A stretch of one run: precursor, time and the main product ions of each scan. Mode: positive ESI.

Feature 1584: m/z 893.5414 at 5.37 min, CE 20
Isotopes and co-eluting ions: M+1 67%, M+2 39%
325.288 / 3; 388.665 / 4; 482.176 / 6; 483.218 / 3; 554.222 / 3
555.216 / 91; 555.249 / 26; 556.189 / 5; 556.219 / 35; 557.199 / 3
557.224 / 12; 557.249 / 5; 582.210 / 5; 583.201 / 16; 583.238 / 10
584.217 / 10; 584.243 / 7; 585.213 / 3; 585.243 / 3; 614.200 / 14
614.239 / 67; 615.204 / 17; 615.248 / 88; 616.243 / 100; 617.249 / 26
805.503 / 3; 834.507 / 3; 893.549 / 34

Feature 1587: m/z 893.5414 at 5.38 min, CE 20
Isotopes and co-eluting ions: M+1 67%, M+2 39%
395.382 / 4; 481.159 / 3; 482.199 / 4; 487.391 / 3; 497.094 / 20
541.253 / 4; 554.218 / 3; 555.225 / 78; 555.264 / 4; 556.223 / 28
557.182 / 8; 557.219 / 4; 557.244 / 4; 558.233 / 5; 583.229 / 16
584.234 / 7; 585.232 / 8; 613.240 / 3; 614.235 / 65; 614.277 / 5
615.243 / 100; 616.223 / 27; 616.261 / 21; 617.229 / 11; 617.257 / 4
708.607 / 6; 833.785 / 6; 893.539 / 46

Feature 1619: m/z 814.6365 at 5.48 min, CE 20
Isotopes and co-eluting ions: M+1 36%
109.105 / 2; 110.104 / 2; 123.990 / 2; 127.145 / 1; 133.106 / 2
135.116 / 2; 169.029 / 3; 184.076 / 15; 184.226 / 5; 185.079 / 3
235.245 / 2; 243.212 / 1; 263.198 / 2; 339.351 / 2; 351.124 / 3
407.381 / 11; 425.404 / 1; 466.409 / 2; 671.713 / 2; 672.599 / 5
673.616 / 1; 674.583 / 1; 685.618 / 100; 686.420 / 1; 686.550 / 3
686.622 / 39; 687.629 / 10; 756.523 / 1

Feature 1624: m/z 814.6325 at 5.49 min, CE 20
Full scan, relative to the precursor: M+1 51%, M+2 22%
121.095 / 3; 149.142 / 2; 159.122 / 2; 161.128 / 3; 184.076 / 19
184.084 / 6; 245.228 / 4; 317.232 / 4; 317.262 / 2; 335.273 / 2
362.769 / 2; 425.402 / 2; 672.594 / 8; 672.622 / 12; 672.727 / 2
673.587 / 4; 674.606 / 3; 685.615 / 100; 685.974 / 2; 686.584 / 9
686.623 / 42; 687.610 / 11; 687.638 / 5; 688.427 / 2; 719.322 / 4
727.715 / 2; 758.571 / 3; 814.626 / 3

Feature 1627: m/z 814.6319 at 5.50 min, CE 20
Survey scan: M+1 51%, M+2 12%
105.076 / 2; 125.123 / 4; 125.138 / 5; 135.120 / 3; 137.135 / 12
162.139 / 4; 169.026 / 3; 184.046 / 2; 184.076 / 28; 235.107 / 4
287.245 / 2; 317.250 / 11; 340.109 / 3; 425.399 / 6; 629.574 / 2
671.594 / 4; 671.625 / 6; 672.584 / 15; 672.609 / 11; 673.601 / 9
673.653 / 3; 685.612 / 100; 686.615 / 77; 686.674 / 4; 686.936 / 2
687.611 / 18; 688.614 / 5; 756.562 / 5

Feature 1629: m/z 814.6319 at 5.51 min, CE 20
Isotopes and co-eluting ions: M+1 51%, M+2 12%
107.090 / 2; 123.121 / 7; 149.176 / 2; 153.161 / 9; 155.191 / 2
161.132 / 3; 165.162 / 2; 169.018 / 2; 184.072 / 26; 203.173 / 3
269.865 / 1; 317.240 / 2; 318.266 / 2; 335.254 / 2; 420.883 / 3
427.388 / 3; 429.242 / 3; 631.550 / 4; 671.602 / 5; 672.576 / 10
672.604 / 20; 672.647 / 4; 672.872 / 7; 673.621 / 6; 685.611 / 100
686.613 / 51; 687.615 / 3; 687.641 / 3

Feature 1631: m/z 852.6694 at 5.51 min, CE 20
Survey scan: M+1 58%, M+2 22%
121.099 / 47; 133.103 / 22; 159.115 / 22; 184.076 / 31; 185.126 / 43
243.190 / 47; 256.212 / 29; 277.223 / 27; 303.235 / 24; 304.236 / 58
307.151 / 32; 308.163 / 33; 315.235 / 25; 351.237 / 35; 369.235 / 87
369.252 / 48; 370.248 / 25; 387.253 / 94; 388.252 / 55; 395.357 / 27
395.376 / 100; 396.379 / 21; 405.255 / 40; 405.273 / 35; 423.256 / 25
423.276 / 54; 795.583 / 32; 826.694 / 24

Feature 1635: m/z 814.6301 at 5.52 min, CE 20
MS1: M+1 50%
109.095 / 2; 109.103 / 5; 121.104 / 2; 123.102 / 12; 131.087 / 6
135.116 / 2; 137.133 / 3; 145.098 / 2; 169.025 / 4; 184.075 / 16
185.072 / 3; 185.087 / 4; 239.238 / 2; 261.185 / 2; 261.212 / 3
261.227 / 6; 335.261 / 2; 426.419 / 2; 554.376 / 15; 671.603 / 12
672.594 / 43; 672.659 / 2; 673.615 / 9; 685.610 / 100; 686.545 / 3
686.617 / 40; 687.624 / 7; 756.560 / 3

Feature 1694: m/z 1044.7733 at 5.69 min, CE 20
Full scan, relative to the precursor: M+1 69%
103.044 / 2; 104.074 / 4; 147.107 / 8; 221.223 / 2; 237.221 / 6
239.233 / 41; 239.242 / 20; 239.256 / 7; 240.238 / 3; 243.214 / 5
261.219 / 3; 329.214 / 2; 335.242 / 8; 335.257 / 23; 336.279 / 3
367.749 / 5; 397.255 / 8; 415.269 / 100; 416.276 / 23; 417.264 / 4
437.265 / 3; 580.283 / 2; 613.469 / 2; 613.495 / 9; 688.740 / 3
750.525 / 2; 801.649 / 12; 1044.782 / 18

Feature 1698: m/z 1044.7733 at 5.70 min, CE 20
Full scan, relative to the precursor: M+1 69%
109.102 / 6; 113.091 / 3; 123.125 / 3; 137.134 / 5; 141.017 / 3
143.033 / 5; 161.138 / 4; 173.135 / 6; 237.215 / 13; 239.133 / 3
239.241 / 30; 240.236 / 4; 240.248 / 5; 261.222 / 4; 323.255 / 4
333.243 / 3; 335.259 / 9; 336.267 / 6; 397.256 / 9; 398.254 / 5
412.194 / 3; 415.271 / 100; 416.271 / 23; 417.255 / 3; 417.289 / 3
437.238 / 3; 613.493 / 11; 1044.767 / 22

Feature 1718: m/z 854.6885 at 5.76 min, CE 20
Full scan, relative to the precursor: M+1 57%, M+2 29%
133.104 / 90; 149.132 / 33; 156.146 / 32; 161.128 / 29; 163.151 / 47
173.069 / 30; 184.076 / 100; 184.085 / 51; 201.165 / 39; 205.189 / 53
245.154 / 33; 261.218 / 29; 303.224 / 67; 315.288 / 39; 323.253 / 32
371.253 / 49; 387.243 / 28; 387.269 / 38; 388.255 / 93; 389.279 / 64
397.368 / 84; 397.394 / 82; 398.403 / 28; 405.286 / 32; 407.252 / 56
413.371 / 33; 423.276 / 29; 819.647 / 41

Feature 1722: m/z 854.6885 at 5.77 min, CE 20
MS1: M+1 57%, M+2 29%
121.103 / 28; 133.107 / 24; 147.118 / 23; 175.148 / 27; 181.198 / 22
184.062 / 33; 184.072 / 33; 263.239 / 22; 274.178 / 32; 277.254 / 27
291.229 / 22; 298.263 / 24; 323.206 / 26; 337.275 / 31; 387.253 / 34
389.290 / 37; 395.364 / 37; 397.319 / 26; 397.378 / 100; 405.257 / 24
406.259 / 25; 407.278 / 21; 409.311 / 24; 425.283 / 51; 659.598 / 89
660.600 / 22; 671.608 / 56; 712.631 / 41

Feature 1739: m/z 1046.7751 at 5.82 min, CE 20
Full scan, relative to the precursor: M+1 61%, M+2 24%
145.046 / 3; 163.060 / 2; 245.214 / 1; 245.230 / 4; 263.225 / 4
263.238 / 5; 337.226 / 2; 337.263 / 39; 337.280 / 42; 338.104 / 1
338.276 / 13; 339.274 / 2; 365.201 / 3; 369.367 / 1; 373.210 / 1
425.324 / 1; 425.398 / 100; 426.404 / 28; 443.417 / 2; 687.629 / 73
688.628 / 35; 689.644 / 4; 705.627 / 13; 705.659 / 6; 706.637 / 10
707.666 / 1; 1011.767 / 3; 1046.767 / 2

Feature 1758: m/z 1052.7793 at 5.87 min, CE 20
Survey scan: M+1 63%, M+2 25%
107.090 / 11; 109.100 / 15; 117.069 / 9; 133.106 / 6; 145.102 / 13
159.125 / 6; 161.123 / 9; 173.132 / 8; 175.145 / 9; 205.128 / 8
259.212 / 12; 261.224 / 23; 262.225 / 14; 277.222 / 8; 299.236 / 6
333.227 / 11; 335.254 / 100; 336.264 / 16; 349.219 / 6; 369.240 / 9
423.277 / 7; 595.465 / 18; 596.495 / 9; 613.388 / 6; 613.462 / 28
613.499 / 32; 614.520 / 9; 1052.779 / 64

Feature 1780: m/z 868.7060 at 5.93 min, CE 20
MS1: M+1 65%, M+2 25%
109.095 / 11; 121.101 / 13; 133.101 / 20; 147.114 / 19; 184.069 / 100
184.080 / 42; 189.163 / 11; 216.188 / 11; 229.190 / 11; 282.217 / 18
327.298 / 13; 361.279 / 10; 361.299 / 16; 363.941 / 15; 367.284 / 9
372.251 / 10; 389.266 / 19; 407.276 / 15; 407.291 / 11; 408.279 / 14
409.377 / 32; 409.392 / 42; 410.389 / 18; 411.418 / 15; 425.312 / 9
685.562 / 16; 685.615 / 89; 685.647 / 14

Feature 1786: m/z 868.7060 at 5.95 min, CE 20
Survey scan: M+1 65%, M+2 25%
109.101 / 7; 123.120 / 8; 135.116 / 8; 151.154 / 12; 184.056 / 59
184.072 / 100; 185.079 / 10; 189.161 / 12; 257.162 / 7; 261.214 / 8
295.163 / 8; 297.257 / 8; 311.295 / 6; 327.301 / 12; 371.248 / 6
389.258 / 9; 389.275 / 20; 407.284 / 10; 409.380 / 36; 409.401 / 8
410.334 / 9; 410.400 / 7; 425.285 / 14; 593.279 / 8; 685.588 / 15
685.626 / 22; 686.599 / 14; 686.637 / 10

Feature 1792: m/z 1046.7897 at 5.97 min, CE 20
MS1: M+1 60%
147.115 / 4; 159.028 / 3; 239.236 / 47; 240.231 / 7; 240.239 / 3
264.236 / 3; 277.211 / 3; 317.251 / 4; 323.258 / 3; 335.250 / 11
335.267 / 21; 337.273 / 15; 339.289 / 4; 341.254 / 4; 355.222 / 4
397.250 / 7; 397.262 / 19; 415.266 / 100; 416.251 / 5; 416.273 / 14
439.267 / 11; 440.277 / 3; 574.488 / 3; 575.491 / 4; 598.500 / 3
615.501 / 12; 616.493 / 8; 616.524 / 3

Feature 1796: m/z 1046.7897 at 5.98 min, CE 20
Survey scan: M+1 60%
143.034 / 5; 159.029 / 4; 237.229 / 7; 239.219 / 4; 239.234 / 28
239.248 / 6; 240.240 / 8; 255.236 / 4; 261.216 / 9; 265.249 / 3
313.256 / 4; 313.283 / 7; 323.264 / 8; 335.253 / 15; 335.267 / 8
337.273 / 17; 341.247 / 4; 355.217 / 4; 397.262 / 4; 402.221 / 7
415.270 / 100; 416.279 / 14; 437.268 / 4; 439.273 / 11; 440.301 / 4
575.532 / 4; 615.508 / 11; 1046.798 / 26

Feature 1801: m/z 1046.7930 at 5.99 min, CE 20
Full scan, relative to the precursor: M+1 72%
109.098 / 22; 163.140 / 22; 175.143 / 20; 208.147 / 16; 215.189 / 35
239.226 / 49; 239.240 / 62; 249.229 / 26; 261.222 / 50; 263.233 / 52
313.274 / 74; 335.252 / 26; 337.260 / 37; 337.278 / 27; 346.231 / 21
373.246 / 20; 397.251 / 24; 397.270 / 16; 415.256 / 84; 415.275 / 100
416.262 / 56; 417.279 / 26; 419.242 / 18; 428.342 / 21; 439.273 / 22
573.474 / 92; 615.513 / 28; 1046.797 / 80

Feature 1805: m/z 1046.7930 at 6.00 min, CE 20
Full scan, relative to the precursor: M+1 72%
143.036 / 11; 147.115 / 15; 189.169 / 14; 237.222 / 18; 239.235 / 83
240.235 / 37; 243.201 / 11; 246.229 / 26; 259.209 / 16; 261.224 / 24
263.246 / 16; 313.276 / 29; 335.265 / 33; 337.274 / 22; 346.246 / 15
353.275 / 12; 357.238 / 15; 383.217 / 13; 415.268 / 100; 416.272 / 32
437.253 / 36; 439.269 / 38; 575.508 / 15; 591.489 / 15; 597.475 / 11
617.488 / 11; 995.732 / 15; 1046.792 / 72

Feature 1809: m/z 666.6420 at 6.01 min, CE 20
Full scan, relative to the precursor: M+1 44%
102.051 / 4; 109.096 / 6; 111.114 / 5; 118.966 / 9; 119.086 / 7
125.159 / 4; 149.132 / 11; 250.253 / 8; 251.226 / 9; 251.268 / 6
262.241 / 11; 262.254 / 12; 262.271 / 5; 280.250 / 9; 280.265 / 19
281.269 / 8; 298.272 / 34; 368.383 / 53; 410.417 / 6; 490.458 / 6
524.268 / 5; 630.607 / 9; 630.630 / 5; 647.845 / 7; 648.623 / 100
649.610 / 34; 649.641 / 85; 666.650 / 84

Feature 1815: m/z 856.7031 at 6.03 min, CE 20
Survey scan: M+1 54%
123.121 / 14; 125.092 / 13; 135.117 / 12; 161.130 / 17; 184.076 / 48
189.162 / 14; 215.175 / 15; 245.222 / 31; 271.241 / 17; 277.146 / 13
291.230 / 13; 293.242 / 23; 297.210 / 23; 353.244 / 30; 371.255 / 55
371.268 / 24; 372.264 / 32; 389.264 / 50; 390.269 / 28; 392.283 / 17
395.379 / 14; 397.371 / 98; 397.390 / 83; 398.386 / 16; 407.280 / 100
408.277 / 13; 425.280 / 35; 856.699 / 18

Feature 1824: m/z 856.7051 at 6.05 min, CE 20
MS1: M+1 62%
163.160 / 60; 184.070 / 46; 184.079 / 33; 203.182 / 21; 215.181 / 15
217.149 / 19; 227.178 / 20; 229.202 / 16; 241.184 / 17; 287.242 / 22
329.306 / 18; 353.251 / 17; 371.248 / 31; 371.264 / 42; 389.256 / 23
389.280 / 39; 396.357 / 45; 397.392 / 100; 398.399 / 21; 403.349 / 57
407.269 / 31; 407.285 / 51; 408.283 / 19; 425.271 / 30; 425.293 / 30
673.609 / 27; 696.678 / 15; 714.655 / 28

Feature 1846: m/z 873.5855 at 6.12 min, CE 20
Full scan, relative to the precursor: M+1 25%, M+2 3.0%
459.224 / 2; 460.209 / 2; 461.234 / 2; 517.287 / 2; 521.252 / 1
532.172 / 1; 533.253 / 46; 534.259 / 50; 535.250 / 4; 535.276 / 6
536.263 / 1; 562.258 / 1; 592.267 / 27; 593.276 / 100; 594.189 / 1
594.278 / 86; 595.283 / 20; 596.271 / 2; 596.302 / 1; 602.949 / 1
687.620 / 3; 871.573 / 42; 873.581 / 84

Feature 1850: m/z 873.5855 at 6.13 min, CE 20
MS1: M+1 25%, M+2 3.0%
460.217 / 2; 461.235 / 2; 463.676 / 1; 533.254 / 38; 534.256 / 45
535.261 / 11; 536.277 / 1; 537.801 / 2; 561.243 / 1; 577.221 / 1
592.267 / 20; 593.275 / 100; 594.276 / 87; 595.280 / 18; 596.281 / 3
687.614 / 3; 871.570 / 35; 871.600 / 14; 873.579 / 72

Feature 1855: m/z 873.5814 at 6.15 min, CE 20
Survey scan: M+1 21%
459.208 / 2; 459.231 / 1; 460.220 / 4; 505.245 / 1; 521.240 / 2
533.254 / 46; 534.257 / 57; 535.265 / 11; 536.275 / 1; 561.255 / 1
563.950 / 1; 567.266 / 1; 592.269 / 27; 593.274 / 97; 594.279 / 100
595.245 / 3; 595.282 / 17; 596.279 / 4; 687.635 / 3; 688.614 / 2
856.277 / 2; 871.580 / 47; 873.582 / 90

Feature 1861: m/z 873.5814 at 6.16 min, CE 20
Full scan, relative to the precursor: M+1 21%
459.210 / 2; 460.227 / 3; 461.232 / 3; 492.254 / 1; 533.258 / 56
534.255 / 54; 535.262 / 11; 561.257 / 2; 592.268 / 26; 593.193 / 2
593.276 / 100; 594.279 / 91; 595.280 / 24; 596.284 / 5; 687.621 / 2
688.637 / 2; 871.573 / 46; 873.581 / 90

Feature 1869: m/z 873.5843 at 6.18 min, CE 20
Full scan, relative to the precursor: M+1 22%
434.222 / 1; 459.210 / 2; 459.235 / 1; 461.227 / 1; 492.229 / 1
519.236 / 1; 520.231 / 1; 533.256 / 50; 534.256 / 45; 535.257 / 9
535.277 / 3; 536.238 / 4; 560.240 / 1; 561.248 / 1; 563.262 / 2
565.654 / 1; 582.974 / 1; 592.258 / 21; 592.287 / 10; 593.176 / 1
593.273 / 100; 594.279 / 96; 595.281 / 20; 596.290 / 3; 687.629 / 3
871.574 / 50; 873.582 / 78

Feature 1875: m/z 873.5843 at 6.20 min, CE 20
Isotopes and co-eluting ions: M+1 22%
459.211 / 1; 460.228 / 2; 477.258 / 2; 519.242 / 1; 520.239 / 1
533.254 / 53; 534.257 / 47; 535.238 / 2; 535.257 / 7; 560.235 / 1
592.268 / 25; 593.276 / 100; 594.276 / 82; 595.281 / 19; 596.282 / 1
687.625 / 3; 688.643 / 2; 871.577 / 40; 873.583 / 86

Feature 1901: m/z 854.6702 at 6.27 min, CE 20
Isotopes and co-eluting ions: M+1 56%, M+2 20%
105.065 / 2; 107.086 / 1; 109.097 / 2; 111.115 / 2; 121.100 / 1
135.115 / 1; 149.137 / 2; 184.069 / 5; 187.156 / 2; 219.214 / 1
261.216 / 2; 304.261 / 1; 305.266 / 1; 335.250 / 1; 422.421 / 2
559.425 / 1; 639.523 / 2; 713.489 / 1; 713.650 / 100; 714.657 / 44
715.645 / 8; 716.647 / 2; 718.850 / 5; 854.670 / 6

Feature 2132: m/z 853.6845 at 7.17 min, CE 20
127.120 / 37; 137.132 / 32; 148.117 / 29; 185.137 / 32; 187.871 / 100
201.160 / 34; 203.177 / 52; 565.499 / 58; 809.394 / 29; 817.719 / 55
835.646 / 32

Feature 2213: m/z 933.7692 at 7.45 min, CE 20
120.049 / 37; 120.998 / 41; 177.174 / 31; 292.136 / 37; 343.210 / 39
358.256 / 27; 444.408 / 31; 562.194 / 28; 587.381 / 100; 619.272 / 35

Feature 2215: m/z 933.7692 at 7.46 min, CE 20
125.148 / 32; 321.243 / 55; 388.341 / 100; 443.884 / 39; 539.402 / 30
707.425 / 33; 927.955 / 30

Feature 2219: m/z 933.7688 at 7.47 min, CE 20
204.232 / 51; 345.087 / 100; 488.288 / 77; 545.091 / 57; 595.491 / 77
600.690 / 57

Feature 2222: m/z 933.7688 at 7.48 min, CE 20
499.370 / 50; 636.308 / 56; 848.520 / 56; 875.776 / 58; 893.742 / 86
933.777 / 100

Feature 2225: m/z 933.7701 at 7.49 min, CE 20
152.830 / 73; 195.138 / 100; 321.266 / 55; 332.832 / 88; 871.957 / 73

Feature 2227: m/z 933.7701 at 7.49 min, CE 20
134.839 / 87; 201.815 / 100; 577.255 / 87

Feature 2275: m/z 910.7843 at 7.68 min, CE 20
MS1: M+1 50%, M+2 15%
238.182 / 100; 239.254 / 24; 261.232 / 52; 278.254 / 28; 305.242 / 55
337.389 / 31; 471.423 / 27; 580.535 / 61; 615.413 / 45

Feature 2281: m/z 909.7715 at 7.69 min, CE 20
596.484 / 100; 891.708 / 95

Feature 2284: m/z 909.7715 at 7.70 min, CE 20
118.125 / 87; 183.162 / 87; 204.179 / 78; 228.763 / 100; 631.247 / 87
706.395 / 78

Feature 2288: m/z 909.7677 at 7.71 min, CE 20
116.110 / 70; 144.875 / 100; 262.223 / 81; 326.132 / 74; 485.893 / 74
486.973 / 78; 569.235 / 78; 583.234 / 74

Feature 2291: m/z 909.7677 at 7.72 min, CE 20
165.164 / 56; 185.136 / 50; 191.178 / 56; 412.358 / 100; 502.406 / 56
575.522 / 92; 597.474 / 56; 719.449 / 72; 909.771 / 50

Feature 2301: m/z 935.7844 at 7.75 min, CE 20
108.085 / 100

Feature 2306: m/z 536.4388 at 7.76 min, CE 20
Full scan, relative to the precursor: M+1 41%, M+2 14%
105.069 / 66; 107.085 / 38; 109.100 / 24; 119.084 / 49; 119.091 / 28
121.100 / 36; 123.104 / 32; 133.103 / 33; 137.135 / 38; 143.087 / 20
145.094 / 16; 159.119 / 41; 161.137 / 32; 169.096 / 31; 171.110 / 16
174.140 / 45; 175.150 / 16; 183.114 / 31; 185.133 / 35; 187.142 / 16
197.129 / 17; 204.182 / 16; 222.131 / 100; 338.290 / 31; 343.147 / 18
349.278 / 20; 444.377 / 37; 445.365 / 26

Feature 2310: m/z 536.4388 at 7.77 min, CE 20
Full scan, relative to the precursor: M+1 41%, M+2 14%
107.086 / 39; 108.100 / 26; 119.081 / 24; 119.088 / 28; 133.106 / 18
134.109 / 33; 145.099 / 70; 157.101 / 91; 159.126 / 24; 160.119 / 42
161.128 / 31; 163.147 / 22; 177.164 / 73; 183.107 / 42; 185.109 / 67
189.164 / 27; 195.109 / 24; 197.122 / 100; 233.128 / 99; 252.273 / 18
255.210 / 21; 267.212 / 34; 281.217 / 19; 301.112 / 46; 359.284 / 32
414.310 / 20; 444.370 / 57; 445.374 / 27

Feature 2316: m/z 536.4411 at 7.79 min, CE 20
106.072 / 100; 107.089 / 24; 109.101 / 19; 117.068 / 18; 119.085 / 44
120.091 / 17; 121.100 / 62; 133.100 / 27; 134.111 / 20; 143.088 / 18
148.126 / 41; 157.099 / 17; 158.115 / 25; 159.119 / 56; 171.116 / 57
175.148 / 20; 175.157 / 18; 177.171 / 17; 187.152 / 21; 209.137 / 28
211.147 / 24; 215.183 / 17; 225.155 / 40; 227.184 / 27; 281.231 / 25
296.220 / 17; 383.246 / 23; 444.369 / 19

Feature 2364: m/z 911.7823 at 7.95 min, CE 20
175.906 / 40; 289.255 / 40; 312.038 / 37; 330.320 / 46; 355.294 / 42
367.335 / 44; 397.381 / 56; 422.821 / 37; 536.711 / 37; 574.510 / 100
646.242 / 58; 849.872 / 52; 911.782 / 38

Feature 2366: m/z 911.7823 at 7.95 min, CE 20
135.111 / 100; 159.121 / 61; 780.469 / 26; 832.568 / 29

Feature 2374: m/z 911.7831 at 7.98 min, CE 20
116.897 / 89; 126.132 / 64; 134.109 / 93; 217.128 / 68; 322.059 / 64
412.163 / 71; 435.295 / 86; 523.465 / 64; 575.440 / 71; 597.496 / 100
892.495 / 71

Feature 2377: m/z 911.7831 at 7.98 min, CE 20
120.100 / 90; 184.075 / 100; 374.292 / 100; 631.504 / 100; 732.468 / 100
733.443 / 90

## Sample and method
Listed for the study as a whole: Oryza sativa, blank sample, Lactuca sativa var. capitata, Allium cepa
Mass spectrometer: Waters Xevo G2 Q-Tof
Sample: tissue: fruit storage parenchyma(fruit flesh); organism: Cucumis sativus
Data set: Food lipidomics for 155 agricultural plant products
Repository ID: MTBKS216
